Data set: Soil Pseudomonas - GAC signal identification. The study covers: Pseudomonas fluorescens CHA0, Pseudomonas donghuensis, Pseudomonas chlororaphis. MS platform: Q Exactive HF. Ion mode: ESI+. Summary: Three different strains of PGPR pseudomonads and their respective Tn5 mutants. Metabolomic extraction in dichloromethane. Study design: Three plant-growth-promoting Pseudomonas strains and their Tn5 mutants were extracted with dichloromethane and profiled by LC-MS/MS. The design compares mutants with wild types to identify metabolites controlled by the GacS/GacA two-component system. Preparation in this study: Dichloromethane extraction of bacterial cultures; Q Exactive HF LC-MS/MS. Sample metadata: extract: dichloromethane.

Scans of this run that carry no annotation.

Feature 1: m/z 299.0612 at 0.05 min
73.0471 11
75.0442 4
91.0577 27
93.0544 5
98.9990 3
146.8095 4
225.0413 6
227.0392 9
268.9968 33
283.0487 11
285.0276 100
299.0605 6

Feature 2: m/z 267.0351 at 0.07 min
73.0474 63
91.0576 100
188.2121 9
222.7506 23
229.0017 23
252.9813 19

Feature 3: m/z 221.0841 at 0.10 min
73.0473 42
75.0264 1
91.0577 100
93.0366 2
109.1011 1
111.0806 2
121.0645 2
137.0957 1
157.0182 1
175.1482 1
193.1573 1
206.1618 1
207.0318 1
221.0845 10

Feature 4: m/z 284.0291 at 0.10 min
73.0473 25
91.0576 28
208.9292 16
224.9458 21
269.9785 100
270.0017 33

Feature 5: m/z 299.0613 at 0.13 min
73.0473 12
91.0578 23
93.0544 5
225.0428 4
227.0405 7
268.9966 32
283.0491 14
284.0300 4
285.0276 100
299.0592 10

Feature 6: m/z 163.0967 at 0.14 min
73.0473 32
75.0265 4
91.0577 100
93.0370 10
105.0699 2
109.0681 1
114.0735 1
121.0651 3
123.0802 2
135.0804 3
135.1165 1
149.0447 10

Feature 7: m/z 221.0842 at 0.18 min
73.0473 41
75.0265 2
91.0577 100
93.0369 1
109.1008 1
111.0806 2
114.0733 1
121.0645 2
137.0953 1
175.1476 1
193.1583 2
206.1618 2
207.0323 1
221.0849 11

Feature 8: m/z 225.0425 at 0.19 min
71.9632 1
73.0475 2
91.0575 4
93.0546 1
209.0298 6
211.0091 5
225.0416 100

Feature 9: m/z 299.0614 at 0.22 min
56.9785 9
73.0473 21
76.0232 9
91.0575 23
118.1573 10
202.7623 10
224.9459 12
268.9964 36
285.0276 100
299.0599 68

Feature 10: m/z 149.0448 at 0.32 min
55.9872 13
57.0340 32
65.0392 19
73.0475 23
91.0576 42
93.0369 28
97.0078 60
106.9919 14
111.0234 100
121.0283 45
125.0028 50
127.0227 14
139.0179 21
149.0445 42

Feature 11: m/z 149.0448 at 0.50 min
65.0391 31
73.0471 55
75.0267 23
91.0577 100
93.0370 70
121.0284 48
149.0445 67

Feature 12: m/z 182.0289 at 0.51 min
80.9452 5
98.9559 2
116.9662 19
130.9818 24
144.9606 2
144.9972 14
154.9812 3
156.9967 8
159.0129 100
159.0347 2
159.9834 2
175.0086 3
176.9806 2
182.0258 2

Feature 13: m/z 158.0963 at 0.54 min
55.9351 4
57.0341 1
72.0812 7
72.9378 1
78.9974 8
97.0079 36
106.9921 23
113.0599 5
125.0025 100
128.9507 3
146.9616 3
148.0180 2
153.9556 2
158.0962 85

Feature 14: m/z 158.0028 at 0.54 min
57.0706 1
72.0813 5
78.9974 7
95.0494 1
97.0079 39
106.9921 23
113.0598 6
116.0710 1
125.0025 100
148.0187 1

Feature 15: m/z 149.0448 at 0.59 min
73.0472 43
75.0268 29
91.0578 100
93.0372 57
121.0284 39
121.0640 15
149.0450 76

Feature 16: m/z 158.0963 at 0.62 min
55.9350 8
72.0813 7
78.9975 7
97.0079 36
106.9921 23
113.0598 6
116.0711 2
125.0025 100
128.9507 3
135.9454 2
146.9610 6
148.0185 2
153.9556 2
158.0963 93

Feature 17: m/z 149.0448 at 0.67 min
65.0391 9
73.0474 36
75.0265 17
75.9028 7
91.0577 100
93.0369 46
121.0284 29
149.0445 52

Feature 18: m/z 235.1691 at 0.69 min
57.0705 36
120.0802 6
144.9902 5
179.1062 39
235.1688 100

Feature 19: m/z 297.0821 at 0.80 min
73.0473 16
91.0578 32
141.9948 4
218.8626 12
225.0431 11
227.0127 5
245.0212 5
253.0637 10
265.0210 5
266.9987 38
269.0588 7
271.0741 24
281.0518 15
283.0300 100

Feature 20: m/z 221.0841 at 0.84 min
59.0791 2
73.0473 38
91.0578 100
111.0806 3
137.0947 2
170.9895 2
175.1478 4
206.1607 4
221.0862 10

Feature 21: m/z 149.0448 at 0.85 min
73.0472 42
75.0267 20
79.8768 8
91.0578 100
93.0371 46
121.0284 37
132.0654 9
149.0446 58

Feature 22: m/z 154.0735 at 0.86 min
52.9193 2
70.0656 27
80.9456 2
112.0271 3
116.9664 18
130.9819 100
137.0417 2
154.0737 26

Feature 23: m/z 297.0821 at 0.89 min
73.0473 18
91.0578 31
225.0425 12
227.0112 6
245.0212 6
253.0623 9
265.0182 6
266.9984 36
267.0331 4
269.0562 10
271.0734 27
281.0496 16
283.0299 100
287.0670 7

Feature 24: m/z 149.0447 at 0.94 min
65.0393 12
73.0474 58
75.0266 26
91.0577 100
93.0369 65
103.0547 9
121.0284 39
121.0386 12
149.0443 58

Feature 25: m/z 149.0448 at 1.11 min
73.0473 46
75.0267 24
91.0578 100
93.0370 49
115.9704 16
121.0285 36
149.0443 54

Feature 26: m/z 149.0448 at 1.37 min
73.0474 51
75.0267 39
86.0387 10
91.0580 100
93.0374 55
115.9706 14
121.0284 38
149.0448 62

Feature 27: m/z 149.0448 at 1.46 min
73.0473 38
75.0266 28
91.0577 100
93.0371 42
115.9694 13
116.9663 10
121.0283 35
121.0375 9
149.0447 46

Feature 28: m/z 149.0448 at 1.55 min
50.9945 9
73.0473 56
75.0267 20
91.0579 100
93.0369 52
115.9700 11
121.0282 33
121.0392 10
149.0451 64

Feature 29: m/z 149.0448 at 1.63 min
61.9915 9
65.0390 14
71.0571 8
73.0472 35
75.0267 30
85.0693 8
91.0578 100
93.0372 54
115.9702 14
121.0284 38
138.9862 10
149.0444 62

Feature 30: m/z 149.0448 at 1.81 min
73.0473 41
75.0266 26
91.0578 100
93.0372 62
111.0441 9
115.9701 19
121.0286 47
121.0377 12
149.0448 62

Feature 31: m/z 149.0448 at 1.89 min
65.0390 8
73.0472 44
75.0265 25
91.0578 100
93.0370 51
121.0287 23
121.0482 7
133.0141 7
149.0446 51

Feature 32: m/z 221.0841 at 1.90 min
73.0473 34
91.0577 100
110.8660 2
121.0661 2
148.0486 2
221.0826 9

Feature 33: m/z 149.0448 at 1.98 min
56.9354 9
65.0393 14
73.0473 51
75.0266 33
91.0579 100
93.0373 64
121.0284 30
121.0382 9
121.0478 11
149.0445 63

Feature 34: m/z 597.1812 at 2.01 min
55.9675 3
89.8619 2
90.9985 2
201.2125 2
223.2062 3
224.9767 4
261.3115 2
343.0762 100
343.1248 3
353.0604 16
371.0724 5
569.1879 13

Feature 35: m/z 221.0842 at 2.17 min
50.9785 2
73.0473 41
91.0578 100
111.0807 3
121.0645 4
176.1706 3
221.0837 10

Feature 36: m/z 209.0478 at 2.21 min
185.9280 23
203.9379 100
209.0470 30

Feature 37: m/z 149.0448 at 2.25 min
73.0473 30
75.0268 20
77.9268 8
91.0578 100
93.0374 40
111.0450 9
115.9700 11
121.0286 35
149.0448 56

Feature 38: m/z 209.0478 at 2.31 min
83.1044 10
91.0575 13
119.0692 11
185.9276 13
203.9377 100
209.0471 20

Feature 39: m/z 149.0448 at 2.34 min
65.0391 15
73.0472 41
75.0266 19
91.0577 100
93.0371 52
98.8756 9
115.9700 12
116.9664 9
121.0281 33
121.0382 17
149.0448 53

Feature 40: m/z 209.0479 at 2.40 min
63.9337 15
176.2291 16
185.9273 18
186.9937 15
203.9388 100
209.0469 60

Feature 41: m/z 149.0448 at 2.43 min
73.0472 41
75.0265 30
91.0576 100
93.0372 49
121.0282 35
121.0380 15
149.0444 46

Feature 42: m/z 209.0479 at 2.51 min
64.8870 13
126.8505 13
173.0376 13
185.9270 22
203.9382 100
209.0462 31

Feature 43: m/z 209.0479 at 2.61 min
171.9030 12
203.9384 100
209.0474 29

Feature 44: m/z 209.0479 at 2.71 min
54.0664 15
185.9281 28
203.9386 100
209.0470 45

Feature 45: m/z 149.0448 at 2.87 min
73.0472 38
75.0264 27
91.0581 100
93.0374 46
121.0281 38
121.0384 14
131.0493 14
149.0445 62

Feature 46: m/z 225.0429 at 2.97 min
82.4790 3
92.0170 3
218.4456 18
225.0423 100

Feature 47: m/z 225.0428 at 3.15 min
50.4290 3
54.1302 3
80.7339 4
106.7733 3
121.3485 3
128.5326 3
225.0423 100

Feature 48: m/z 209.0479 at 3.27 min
61.9400 14
103.0580 14
185.9270 24
203.9383 100
209.0476 24

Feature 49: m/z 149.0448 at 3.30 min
65.0391 10
73.0473 54
75.0265 34
91.0576 100
93.0373 45
121.0285 24
149.0449 44

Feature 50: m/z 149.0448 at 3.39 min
60.9750 11
65.0391 20
73.0472 46
75.0267 23
91.0577 100
93.0372 53
121.0290 47
121.0376 13
149.0448 51

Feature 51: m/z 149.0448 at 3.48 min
65.0389 20
73.0472 42
73.0512 10
75.0267 21
91.0578 100
93.0370 53
121.0291 45
149.0446 42

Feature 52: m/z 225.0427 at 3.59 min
127.9507 4
136.8214 4
181.1374 4
225.0424 100

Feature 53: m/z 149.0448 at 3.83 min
65.0391 19
73.0473 41
75.0269 15
78.0737 9
91.0578 100
93.0367 36
107.0856 10
121.0285 76
121.0382 17
149.0450 35

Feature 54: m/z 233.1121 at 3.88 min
62.9823 100
104.9924 9
154.0660 5
233.1117 68

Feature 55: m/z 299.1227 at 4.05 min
147.9421 4
195.1381 10
225.2450 6
255.1325 100
285.0289 11
299.1223 91

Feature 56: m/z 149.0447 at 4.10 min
65.0391 18
73.0471 37
75.0266 29
91.0578 100
93.0368 43
121.0285 63
121.0387 15
121.0640 13
133.0146 12
149.0447 49

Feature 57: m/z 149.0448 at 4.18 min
65.0391 34
73.0471 57
75.0268 28
91.0579 100
93.0367 52
121.0284 91
149.0444 64

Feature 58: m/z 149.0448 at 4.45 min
65.0391 16
73.0472 44
75.0266 22
91.0578 100
93.0368 37
93.0705 13
121.0290 55
121.0380 13
149.0444 51

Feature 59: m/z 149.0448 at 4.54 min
73.0473 36
75.0266 31
91.0578 100
93.0370 31
121.0288 56
121.0381 14
149.0443 67

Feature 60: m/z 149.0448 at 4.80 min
65.0392 14
73.0473 39
75.0266 25
91.0578 100
93.0368 37
121.0284 64
121.0387 20
149.0446 44

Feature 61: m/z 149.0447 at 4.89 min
58.0851 14
65.0391 28
73.0472 42
75.0267 34
91.0579 100
93.0367 48
121.0285 56
121.0386 18
149.0448 50

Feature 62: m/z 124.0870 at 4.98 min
67.9864 5
80.8948 7
83.0606 12
103.0637 6
124.0870 100

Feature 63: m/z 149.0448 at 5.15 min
65.0391 22
73.0472 45
75.0266 17
91.0578 100
93.0369 36
93.0707 13
121.0284 46
121.0380 11
149.0448 38

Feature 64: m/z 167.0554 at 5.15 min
69.0703 51
84.9597 45
93.0701 53
95.0491 28
97.0652 34
107.0859 38
120.9109 29
121.1018 38
139.1228 100
149.1321 52
167.0551 69

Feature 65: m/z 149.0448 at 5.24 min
65.0393 25
73.0474 47
75.0267 22
91.0579 100
93.0367 39
93.0701 15
114.1512 13
121.0286 68
149.0452 67

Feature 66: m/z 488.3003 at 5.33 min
57.0705 13
74.0970 100
75.1046 5
119.0856 57
135.0800 9
185.8231 5
222.7607 8

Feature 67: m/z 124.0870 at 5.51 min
53.1447 3
83.0608 13
96.9739 5
107.6325 4
124.0869 100

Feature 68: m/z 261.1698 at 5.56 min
167.0552 19
169.0345 76
171.0138 60
183.0497 20
195.0860 20
197.0658 100
199.0453 42
209.1023 18
223.1181 42
225.0971 80
227.0768 26
237.1333 19
251.1491 53
253.1291 36

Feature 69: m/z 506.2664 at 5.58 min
57.0705 11
74.0969 100
119.0857 13

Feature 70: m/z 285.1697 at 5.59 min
137.0084 1
153.0032 9
155.0189 22
156.9980 1
171.0137 100
194.0296 1
219.0863 1
221.1021 6
237.0970 19

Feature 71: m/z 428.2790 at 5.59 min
57.0704 6
65.0983 3
74.0970 100
119.0856 26
219.2287 18
223.0528 4
236.2864 3
303.3420 5

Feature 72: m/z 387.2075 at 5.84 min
57.0704 17
93.1204 4
101.0383 4
220.2503 4
220.2715 15
257.0715 5
275.0827 100
275.1161 7
331.1438 53

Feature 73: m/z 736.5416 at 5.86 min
57.0705 13
74.0969 100
303.3145 1
303.3498 1
327.0779 2
383.1383 4
439.2009 6
495.2656 10
551.3255 5
607.3890 4

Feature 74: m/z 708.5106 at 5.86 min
55.0284 5
57.0704 18
218.8843 25
225.8695 5
303.3320 8
327.0775 31
340.3201 5
383.1412 51
439.2022 71
495.2655 100
551.3281 54
607.3929 24
663.4555 6

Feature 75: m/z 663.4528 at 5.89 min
55.0284 3
57.0705 24
147.1163 2
222.9220 4
241.1356 2
251.0460 3
327.0778 36
383.1399 48
439.2025 65
495.2653 100
495.3508 3
551.3282 32
607.3876 7
663.4537 5

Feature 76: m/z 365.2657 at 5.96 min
83.0107 21
117.9537 2
118.8604 2
222.0109 7
257.0193 2
259.2786 2
305.2442 8
309.1964 5
344.2653 2
365.2641 100

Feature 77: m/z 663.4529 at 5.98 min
55.0280 3
57.0705 23
147.1164 2
219.0222 2
219.0490 2
251.0462 4
307.1080 1
327.0777 37
383.1401 47
439.2029 62
495.2653 100
551.3273 36
607.3902 8
663.4494 4

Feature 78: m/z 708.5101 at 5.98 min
55.0282 3
55.0309 2
57.0705 18
303.3257 3
307.1052 2
327.0769 25
383.1403 45
439.2031 68
484.9598 2
495.2654 100
551.3270 58
579.1815 2
607.3906 36
663.4484 11

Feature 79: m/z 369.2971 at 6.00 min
57.0704 6
225.0253 5
257.1287 12
313.1930 18
369.2975 100

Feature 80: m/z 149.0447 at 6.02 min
65.0390 46
81.0699 41
91.0574 100
93.0373 43
107.0863 39
121.0287 87
121.0406 35
149.0442 50

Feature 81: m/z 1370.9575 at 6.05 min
303.3398 5
327.0771 12
383.1400 22
413.8865 2
439.2036 53
495.2651 100
527.8008 2
551.2349 4
551.3274 53
587.2372 2
607.3902 50
663.4535 34
1106.5768 3

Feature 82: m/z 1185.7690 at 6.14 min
83.8792 2
227.7433 2
300.9800 2
303.3178 4
365.2650 10
381.2969 3
403.2804 5
463.3020 42
523.3229 100
685.4252 3
712.7691 2
734.9128 2
866.6026 2

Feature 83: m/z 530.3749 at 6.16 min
57.0704 11
74.0969 100
221.2466 1
289.0980 4
345.1606 12
401.2227 31
457.2848 7

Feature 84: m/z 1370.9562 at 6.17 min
251.0464 1
303.3330 1
327.0772 12
383.1402 33
439.2026 58
495.2650 100
551.3274 52
607.3900 48
663.4521 33

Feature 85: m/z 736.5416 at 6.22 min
57.0705 14
74.0969 100
327.0773 2
383.1400 4
439.2023 6
495.2649 11
551.3273 6
607.3903 3

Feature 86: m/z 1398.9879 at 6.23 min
225.0342 5
327.0788 11
383.1407 31
439.2026 54
495.2650 100
551.3270 57
607.3901 57
663.4515 39
797.8785 3

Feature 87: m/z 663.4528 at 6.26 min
55.0281 4
57.0705 29
147.1165 3
251.0463 5
307.1089 2
327.0775 46
383.1400 56
439.2025 67
495.2650 100
551.3276 32
607.3900 7

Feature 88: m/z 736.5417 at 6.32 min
57.0705 14
74.0969 100
327.0772 2
383.1402 4
439.2026 6
495.2649 10
551.3275 5
607.3896 3
663.4515 1

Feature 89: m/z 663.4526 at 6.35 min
55.0281 4
57.0705 26
147.1167 3
226.1350 1
251.0468 3
327.0776 39
383.0831 2
383.1399 47
439.2025 66
495.2650 100
495.3253 2
551.3275 39
551.4241 2
607.3911 9

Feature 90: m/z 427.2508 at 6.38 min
197.0114 22
198.9905 23
213.0064 34
214.9855 67
229.0012 100
230.9811 8
232.9961 26
247.0118 34
265.0738 19
279.0892 12
281.0682 21
295.0860 8
297.0632 20
427.2509 45

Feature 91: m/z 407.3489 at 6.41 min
60.9499 4
83.0108 17
107.8766 5
219.2154 26
303.3256 8
343.0500 5
347.3276 7
407.3494 100
